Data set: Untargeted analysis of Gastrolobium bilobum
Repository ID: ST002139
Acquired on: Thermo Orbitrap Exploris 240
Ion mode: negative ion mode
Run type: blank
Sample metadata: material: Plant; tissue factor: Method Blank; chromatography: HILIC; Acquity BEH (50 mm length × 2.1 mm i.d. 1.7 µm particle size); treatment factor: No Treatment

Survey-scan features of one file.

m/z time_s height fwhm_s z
583.3861 10 6.0e5 1 1
101.9338 10 3.4e5 4 -
80.9748 10 3.0e5 2 -
242.1762 10 1.8e6 1 1
239.1289 10 8.8e5 1 1
382.3328 10 6.2e5 1 1
311.1687 10 5.2e5 1 1
580.3394 10 3.8e5 1 1
195.1390 10 3.4e5 1 -
325.1845 10 3.4e5 2 1
61.9884 10 1.7e7 2 -
547.0160 10 3.8e6 1 1
545.0181 10 2.1e6 1 1
383.2265 10 1.5e6 1 1
116.9285 10 7.6e5 2 -
536.9871 10 5.0e5 1 1
269.1395 10 4.0e5 1 -
269.0820 10 3.2e5 1 1
223.1340 10 2.9e5 1 1
297.1530 10 2.8e5 1 1
189.9316 10 2.3e5 3 -
100.9336 10 2.7e6 4 -
443.3128 10 7.2e5 1 1
395.2916 10 4.4e5 1 1
410.2912 10 4.4e5 1 1
281.0820 10 2.6e5 1 -
534.9891 10 2.4e5 1 1
117.0193 10 2.3e5 3 -
414.3226 10 3.7e6 1 -
430.3176 10 1.2e6 2 -
404.2938 10 1.2e6 1 1
388.2989 10 8.5e5 1 1
397.3072 10 6.6e5 1 1
398.3275 10 6.5e5 1 -
433.2841 10 3.0e5 1 1
315.0875 10 2.4e5 1 1
431.3119 11 1.4e6 1 1
460.3028 11 4.8e5 1 1
427.2812 11 4.2e5 1 1
420.2887 11 3.5e5 2 -
428.3017 11 1.8e6 1 -
445.2919 11 1.0e6 1 1
92.0069 11 9.8e5 2 -
418.2731 11 5.8e5 1 1
285.9085 11 3.0e5 3 -
384.2150 11 2.6e5 1 1
412.3069 11 1.1e6 1 1
429.2965 11 8.2e5 1 1
501.2688 11 5.8e5 1 1
421.1417 11 4.1e5 1 1
138.0197 11 3.6e5 1 -
403.2812 11 2.7e5 1 -
431.1706 11 9.7e5 1 1
473.2826 11 3.0e5 1 -
367.2313 11 4.1e6 1 1
193.0870 11 1.3e6 1 1
430.2270 11 5.8e5 1 1
403.2083 11 2.6e5 1 1
91.0036 11 4.0e7 2 -
431.1845 11 3.3e6 1 1
448.1752 11 1.8e6 1 1
446.3125 11 8.3e5 1 -
320.1827 11 7.2e5 1 1
421.1558 11 7.1e5 1 1
274.1773 11 6.8e5 1 1
432.3332 11 6.4e5 1 -
337.1731 11 6.4e5 1 1
416.3385 11 5.8e5 1 1
476.2979 11 5.6e5 1 1
449.3238 11 5.1e5 1 1
418.2195 11 3.5e5 1 1
309.1709 11 3.2e5 1 1
200.1041 11 3.1e5 1 -
293.1759 11 1.3e6 1 1
447.3072 11 1.0e6 2 1
165.0557 11 5.7e5 1 -
433.3277 11 4.5e5 1 1
173.0931 12 2.3e6 1 1
463.3026 12 1.0e6 1 1
219.0986 12 7.1e5 1 -
436.2839 12 2.9e5 1 1
99.0199 12 2.7e5 1 -
112.9856 12 2.7e6 1 -
466.1723 12 2.3e5 1 1
91.0036 12 4.2e7 1 1
339.2653 12 1.2e7 1 1
402.2610 12 5.7e6 1 1
375.2420 12 9.8e5 1 1
453.2582 12 2.5e5 1 1
483.1025 12 9.1e5 1 1
500.0924 12 3.5e5 1 1
183.0047 12 3.5e5 1 -
459.2800 12 4.0e6 1 1
522.2755 12 9.0e5 1 1
279.0946 12 3.9e5 1 -
216.0989 12 3.7e5 1 -
91.0036 12 4.2e7 1 1
265.1480 13 4.3e5 1 1
225.0170 13 3.4e5 1 -
418.2196 13 2.5e5 1 -
